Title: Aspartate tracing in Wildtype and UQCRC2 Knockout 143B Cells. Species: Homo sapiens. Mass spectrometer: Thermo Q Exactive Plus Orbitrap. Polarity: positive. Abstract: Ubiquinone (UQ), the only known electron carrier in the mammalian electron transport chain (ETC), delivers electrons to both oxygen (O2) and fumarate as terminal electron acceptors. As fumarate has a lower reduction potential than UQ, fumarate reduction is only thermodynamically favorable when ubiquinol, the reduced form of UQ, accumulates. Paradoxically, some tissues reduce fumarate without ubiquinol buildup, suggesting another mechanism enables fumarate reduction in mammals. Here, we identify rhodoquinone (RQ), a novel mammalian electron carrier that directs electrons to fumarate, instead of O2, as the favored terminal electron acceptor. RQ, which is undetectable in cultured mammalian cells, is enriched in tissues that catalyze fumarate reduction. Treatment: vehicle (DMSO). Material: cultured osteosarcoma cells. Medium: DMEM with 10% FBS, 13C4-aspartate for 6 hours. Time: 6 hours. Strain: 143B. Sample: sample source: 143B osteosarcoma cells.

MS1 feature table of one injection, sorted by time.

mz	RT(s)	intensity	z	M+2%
126.128	905	3.2e4	-	-
255.195	905	3.2e4	-	-
233.173	905	3.0e4	-	-
202.122	905	2.8e4	-	-
212.085	906	1.0e5	-	-
269.247	906	3.0e4	-	-
157.079	908	2.9e5	-	-
213.148	908	4.0e4	-	-
281.247	908	3.9e4	-	-
225.148	908	3.5e4	-	-
612.181	908	3.4e4	-	-
270.242	908	3.4e4	-	-
211.096	908	3.4e4	-	-
332.185	908	3.3e4	-	-
211.169	908	3.1e4	-	-
214.253	908	3.0e4	-	-
206.190	908	3.0e4	-	-
420.331	908	2.9e4	-	-
226.216	908	2.6e4	-	-
227.164	909	3.6e4	-	-
171.157	911	6.9e4	-	-
122.081	911	4.2e4	-	-
147.117	911	2.8e4	-	-
147.113	912	3.9e4	-	-
137.025	912	3.5e4	-	-
101.071	914	4.0e4	-	-
219.174	914	2.6e4	-	-
225.185	915	4.0e4	-	-
283.226	915	2.7e4	-	-
120.024	917	3.8e4	-	-
188.107	917	3.5e4	-	-
100.040	917	2.8e4	-	-
537.165	917	2.8e4	-	-
97.040	918	3.9e4	-	-
157.097	918	3.6e4	-	-
91.095	918	3.5e4	-	-
207.138	918	3.3e4	-	-
103.087	918	3.3e4	-	-
159.065	918	3.0e4	-	-
119.040	920	4.2e4	-	-
